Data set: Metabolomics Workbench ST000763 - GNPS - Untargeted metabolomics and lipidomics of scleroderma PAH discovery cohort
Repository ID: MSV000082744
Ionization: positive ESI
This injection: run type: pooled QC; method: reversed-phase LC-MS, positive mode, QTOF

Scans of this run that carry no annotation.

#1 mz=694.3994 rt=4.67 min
strong (>30%): 694.399
medium (5-30%): 74.098 579.535
weak (<5%): 184.073 509.181 621.310

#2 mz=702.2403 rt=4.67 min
strong (>30%): 281.052 341.019 355.071 371.102 429.089 445.121
medium (5-30%): 207.032 223.064 266.999 297.083 315.095 519.139 667.177
weak (<5%): 685.187

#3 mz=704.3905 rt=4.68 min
strong (>30%): 341.017 343.016 355.070 356.070 357.069 371.102 372.102 373.100 429.090 431.089 445.121 447.119 644.293 669.174

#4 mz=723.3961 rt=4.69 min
strong (>30%): 622.314
medium (5-30%): 102.129 103.131 510.190 566.255 621.311
weak (<5%): 509.182

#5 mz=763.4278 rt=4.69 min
strong (>30%): 143.118 143.154 703.301 763.437
medium (5-30%): 184.074 621.312 643.283 722.260

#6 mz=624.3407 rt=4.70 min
strong (>30%): 511.191 512.195 568.256
medium (5-30%): 223.051 224.055 272.210 280.116 281.122 336.181 337.182 455.128 456.133 510.191 567.255

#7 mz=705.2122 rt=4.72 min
strong (>30%): 705.211
medium (5-30%): 355.070 356.071 357.067 358.068 372.101 373.100 374.101 431.085 432.087 447.120 448.119 645.298 670.175

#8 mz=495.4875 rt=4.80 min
strong (>30%): 391.359 413.268 419.353 495.487
medium (5-30%): 59.063 125.061 153.054 373.344 375.326 421.367 435.348 449.357 459.456 477.472

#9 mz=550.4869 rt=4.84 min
strong (>30%): 550.482
medium (5-30%): 88.113 165.090
weak (<5%): 88.077 100.114 155.074 429.373 433.355 433.376 497.438 507.382 515.379 515.449 533.462

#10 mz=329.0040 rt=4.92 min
strong (>30%): 98.985 174.992 252.998 329.004
medium (5-30%): 59.064 80.975 84.089 176.988 251.004

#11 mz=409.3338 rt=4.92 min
strong (>30%): 149.023 150.026 392.294 409.333
medium (5-30%): 151.074 165.090 167.037 168.038 177.091 279.158 279.194 307.223 317.254 391.326

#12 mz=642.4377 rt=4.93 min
strong (>30%): 625.411 642.435
medium (5-30%): 105.069 505.347 569.263 601.433 625.322

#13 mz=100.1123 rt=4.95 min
strong (>30%): 55.058 83.087 100.115
weak (<5%): 53.043

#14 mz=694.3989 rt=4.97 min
strong (>30%): 579.534 694.397
medium (5-30%): 74.099

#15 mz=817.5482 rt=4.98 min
strong (>30%): 688.395 817.547
medium (5-30%): 163.111 179.106 219.175 364.188 470.229 526.289 582.355 632.332 744.460 800.522
weak (<5%): 576.272

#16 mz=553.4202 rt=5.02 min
strong (>30%): 553.421
medium (5-30%): 59.065 234.235 297.095 321.100 454.247 535.501 536.549
weak (<5%): 100.111 357.247 518.453 536.340 536.511

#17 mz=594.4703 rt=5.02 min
strong (>30%): 594.478
medium (5-30%): 100.113 443.322 487.066 559.498 577.357 577.531
weak (<5%): 83.087 123.119 275.210 379.358 477.402 483.079 549.428

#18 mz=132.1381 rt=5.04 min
strong (>30%): 86.098 132.138
medium (5-30%): 58.069 73.041 115.090

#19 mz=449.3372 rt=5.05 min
strong (>30%): 59.063 449.342
medium (5-30%): 350.345

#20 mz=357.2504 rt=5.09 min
strong (>30%): 357.250
medium (5-30%): 162.947 222.020 236.238 348.244
weak (<5%): 79.053 86.097 118.921 166.061 173.130 184.067 184.077 264.274 294.212

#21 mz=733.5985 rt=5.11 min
strong (>30%): 675.544
medium (5-30%): 184.073 733.595

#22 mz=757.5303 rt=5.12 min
strong (>30%): 697.524 757.531
medium (5-30%): 514.460 638.452

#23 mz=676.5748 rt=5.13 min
strong (>30%): 184.073 185.076
medium (5-30%): 658.538

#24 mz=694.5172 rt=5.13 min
strong (>30%): 579.534 694.519
medium (5-30%): 474.464 492.474 664.980
weak (<5%): 74.098 448.784 677.505

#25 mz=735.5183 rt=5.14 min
strong (>30%): 677.548
medium (5-30%): 184.073 185.075 617.176 638.456 675.977 676.464 676.549 697.530 705.506
weak (<5%): 552.471

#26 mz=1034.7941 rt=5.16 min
strong (>30%): 697.528 1034.798
medium (5-30%): 413.269 638.446 644.297 698.538 974.479 976.684

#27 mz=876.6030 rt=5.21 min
strong (>30%): 599.505
medium (5-30%): 859.532
weak (<5%): 313.274

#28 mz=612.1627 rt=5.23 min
strong (>30%): 281.050 297.082 355.072 612.162
medium (5-30%): 207.033 223.064 267.001 299.062 371.106 373.080 595.137

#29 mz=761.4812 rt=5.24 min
strong (>30%): 703.565
medium (5-30%): 184.072 185.077 219.174 702.557 723.541 731.525
weak (<5%): 540.475 664.473

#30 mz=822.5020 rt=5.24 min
strong (>30%): 822.502
medium (5-30%): 184.072 724.554 804.556
weak (<5%): 219.178 386.164 496.348 525.247 639.503 702.547 739.509 740.532 762.480 763.507

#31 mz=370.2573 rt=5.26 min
strong (>30%): 370.258
medium (5-30%): 162.947 222.019 262.254 361.252
weak (<5%): 79.059 86.097 118.922 136.930 184.075 239.149 264.264 294.219 355.251

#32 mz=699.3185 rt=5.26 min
strong (>30%): 119.084 184.073 654.450 697.526
medium (5-30%): 120.093 514.483 601.509 639.184 639.443 654.479 682.409

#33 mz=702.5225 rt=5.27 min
strong (>30%): 184.073 185.076
medium (5-30%): 125.000 684.552
weak (<5%): 700.320

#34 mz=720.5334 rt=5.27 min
strong (>30%): 621.347 720.531

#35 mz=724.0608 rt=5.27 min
strong (>30%): 540.476 541.482 664.469 665.471
medium (5-30%): 500.482

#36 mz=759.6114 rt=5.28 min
strong (>30%): 701.559
medium (5-30%): 184.073 759.607

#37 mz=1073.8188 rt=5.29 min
strong (>30%): 723.542 1073.815
medium (5-30%): 664.471 724.544

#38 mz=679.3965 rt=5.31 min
strong (>30%): 679.396
medium (5-30%): 59.063 184.073 621.348
weak (<5%): 185.075

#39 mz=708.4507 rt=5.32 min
strong (>30%): 708.447
medium (5-30%): 88.114 621.347 649.496
weak (<5%): 525.507 593.519 648.492

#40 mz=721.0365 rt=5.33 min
strong (>30%): 721.034
medium (5-30%): 518.493 621.346 622.350 691.499
weak (<5%): 100.113 280.262 462.285 500.483 501.485 519.494 616.186 661.385 681.436

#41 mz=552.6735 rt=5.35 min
strong (>30%): 552.672
medium (5-30%): 59.064 517.498 535.513
weak (<5%): 262.254 453.337 477.473 499.456 499.488 517.445 517.466 534.487 535.387 535.469

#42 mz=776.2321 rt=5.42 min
strong (>30%): 281.052 341.019 355.070 371.101 429.089 445.121 503.108 741.196 776.231
medium (5-30%): 223.064 266.999 297.083 389.112 519.139

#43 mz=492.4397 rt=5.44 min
strong (>30%): 100.112 102.127 429.372 447.344 475.299 492.444
medium (5-30%): 101.115 149.019 165.091 307.112 363.171 363.197 391.275 419.235

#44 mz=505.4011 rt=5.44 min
strong (>30%): 59.063 505.398
weak (<5%): 219.173 283.050 328.956 339.170 392.237 417.034 422.257 447.369 470.366

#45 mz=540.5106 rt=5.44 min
strong (>30%): 540.504
medium (5-30%): 59.063 327.202 452.374 453.393 487.393 523.386
weak (<5%): 88.111 88.123 100.112 177.107 464.444 465.425 505.448

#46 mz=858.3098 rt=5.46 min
strong (>30%): 858.309
medium (5-30%): 100.113
weak (<5%): 83.087 712.541 798.475 800.572 800.597 855.582

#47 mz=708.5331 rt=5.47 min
strong (>30%): 708.533
medium (5-30%): 488.484 506.497 678.990
weak (<5%): 88.113 184.074 250.253 280.264 455.787 525.490 624.420 668.417 704.522 705.562

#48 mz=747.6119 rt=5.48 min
strong (>30%): 689.559
medium (5-30%): 184.073 747.609

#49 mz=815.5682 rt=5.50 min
strong (>30%): 815.568
medium (5-30%): 184.072 219.174 233.189 599.503 757.552 798.537
weak (<5%): 626.520 698.561 728.577 756.447 756.536 784.541 804.582

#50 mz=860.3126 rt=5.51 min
strong (>30%): 843.474 860.310
medium (5-30%): 518.490 731.360 787.419 800.532 802.539 802.610
weak (<5%): 100.113 815.438

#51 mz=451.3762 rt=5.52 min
strong (>30%): 451.379
medium (5-30%): 151.077 165.092 177.089 191.109 251.160 265.180 279.199 293.205 321.243 352.358 373.309 391.320 409.334

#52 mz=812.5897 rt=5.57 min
strong (>30%): 754.538 812.592
medium (5-30%): 184.073

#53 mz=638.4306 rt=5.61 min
strong (>30%): 621.307 638.431
medium (5-30%): 88.114 453.124 509.186 565.248

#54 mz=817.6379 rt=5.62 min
strong (>30%): 730.536
medium (5-30%): 184.072 219.174

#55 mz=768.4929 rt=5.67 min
strong (>30%): 184.073 709.420 768.483
medium (5-30%): 100.114 669.465
weak (<5%): 585.496 709.492

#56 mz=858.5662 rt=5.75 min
strong (>30%): 184.073 757.556 758.557 800.576
medium (5-30%): 178.126 544.340 580.540 673.462 713.501 756.563 759.558 759.586 766.576 814.518

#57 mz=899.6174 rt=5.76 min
strong (>30%): 757.565 839.503 839.547 899.630
medium (5-30%): 184.073 532.274 725.544 756.544 757.534 781.577 782.552 838.537 855.545 855.580

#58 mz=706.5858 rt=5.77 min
strong (>30%): 184.073 706.582
medium (5-30%): 185.076 186.078
weak (<5%): 187.080 688.571

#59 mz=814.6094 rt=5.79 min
strong (>30%): 756.551 814.603
medium (5-30%): 184.073

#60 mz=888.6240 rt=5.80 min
strong (>30%): 628.535 830.566
medium (5-30%): 341.306 627.531

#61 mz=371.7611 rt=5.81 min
strong (>30%): 162.949 264.268 265.272 362.762
medium (5-30%): 104.110 118.920 135.924 136.935 184.074 222.023 354.390 355.113 362.257 362.266

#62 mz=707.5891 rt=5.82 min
strong (>30%): 707.585
medium (5-30%): 184.074 185.077 186.078
weak (<5%): 187.081 188.085 689.569

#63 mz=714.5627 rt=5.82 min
strong (>30%): 184.074 573.487 666.481 703.575
medium (5-30%): 542.490

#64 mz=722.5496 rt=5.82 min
strong (>30%): 722.546
medium (5-30%): 502.498 520.507 693.011
weak (<5%): 184.073 264.273 280.268 462.794 521.493 682.442 693.515 720.247

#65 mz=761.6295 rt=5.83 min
strong (>30%): 703.574
medium (5-30%): 184.074 761.621

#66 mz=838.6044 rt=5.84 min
strong (>30%): 780.552
medium (5-30%): 184.074 838.604

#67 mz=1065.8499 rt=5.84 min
strong (>30%): 703.572 725.554 1065.841
medium (5-30%): 184.074 542.490 666.488

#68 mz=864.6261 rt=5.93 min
strong (>30%): 806.568
medium (5-30%): 184.073 864.617

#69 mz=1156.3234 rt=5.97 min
strong (>30%): 1156.327
medium (5-30%): 725.556 751.570 752.570 778.534 804.548 805.554
weak (<5%): 568.506 692.502 693.498 719.460 726.560 728.514 779.536

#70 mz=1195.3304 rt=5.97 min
strong (>30%): 804.548 1195.324
medium (5-30%): 778.538 805.547
weak (<5%): 621.482 745.475 751.583 779.538 802.524 806.568 828.551 829.559 830.577 1164.317

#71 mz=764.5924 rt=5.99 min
strong (>30%): 623.503 706.539
medium (5-30%): 184.074 337.274

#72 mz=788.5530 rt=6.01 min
strong (>30%): 184.073 603.535 730.593
medium (5-30%): 599.506 647.503 729.499 729.587
weak (<5%): 605.508

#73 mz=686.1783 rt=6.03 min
strong (>30%): 355.070 371.101 686.180
medium (5-30%): 223.065 267.000 281.051 297.083 429.087
weak (<5%): 207.032 341.016 373.082 447.101 669.156

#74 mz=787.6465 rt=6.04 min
strong (>30%): 184.073 729.591
medium (5-30%): 727.576

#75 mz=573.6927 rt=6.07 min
strong (>30%): 69.077 207.185 473.473

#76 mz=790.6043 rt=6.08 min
strong (>30%): 732.551
medium (5-30%): 184.072

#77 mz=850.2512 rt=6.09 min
strong (>30%): 355.071 371.102 850.248
medium (5-30%): 266.999 281.052 341.019 429.089 445.120 503.106 815.212
weak (<5%): 223.063 297.083 519.137 577.126

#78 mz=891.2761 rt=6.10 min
strong (>30%): 808.574 891.274
medium (5-30%): 59.064 807.569 833.590
weak (<5%): 184.073 614.551 614.579 831.541 833.569

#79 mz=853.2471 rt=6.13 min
strong (>30%): 853.251
medium (5-30%): 355.069 356.071 357.069 371.104 372.103 373.100 818.207
weak (<5%): 342.020 374.106 430.089 431.083 446.114 795.567

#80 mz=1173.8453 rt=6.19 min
strong (>30%): 782.566 783.572
medium (5-30%): 184.073 758.566 759.572 804.544 805.551 806.562 1173.839
weak (<5%): 781.559 784.575

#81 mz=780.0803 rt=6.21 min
strong (>30%): 184.073 758.569 759.573 760.574
medium (5-30%): 185.076 597.486 721.477

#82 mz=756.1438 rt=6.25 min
strong (>30%): 184.073

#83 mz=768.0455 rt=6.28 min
strong (>30%): 579.533
medium (5-30%): 184.073 751.545 758.566 759.571 760.574

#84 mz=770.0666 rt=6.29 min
strong (>30%): 580.536
medium (5-30%): 184.073 579.533 581.540 752.548 758.568 759.570 770.057

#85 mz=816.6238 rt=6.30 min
strong (>30%): 758.567
medium (5-30%): 184.073

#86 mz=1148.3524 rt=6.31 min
strong (>30%): 758.567 780.549
medium (5-30%): 721.476 759.565 760.575 781.551
weak (<5%): 184.072

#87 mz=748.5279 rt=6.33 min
strong (>30%): 748.536
medium (5-30%): 184.073 359.258 390.276 607.507
weak (<5%): 185.075 292.301 361.274 388.263 482.267 730.518

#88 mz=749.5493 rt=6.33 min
strong (>30%): 184.073 359.257 360.262 390.277 391.279 608.511
medium (5-30%): 185.077 361.275 362.276 388.261 389.268 483.264 607.506 731.529

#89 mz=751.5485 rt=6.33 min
strong (>30%): 579.535 751.542
medium (5-30%): 610.523

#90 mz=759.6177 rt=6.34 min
strong (>30%): 184.073 185.075
medium (5-30%): 125.000 757.148
weak (<5%): 497.343

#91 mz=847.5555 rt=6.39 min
strong (>30%): 760.576 847.567
medium (5-30%): 184.074 219.174 552.344 579.530 746.564 759.564 770.513 788.468 798.498 830.529
weak (<5%): 580.347 623.503
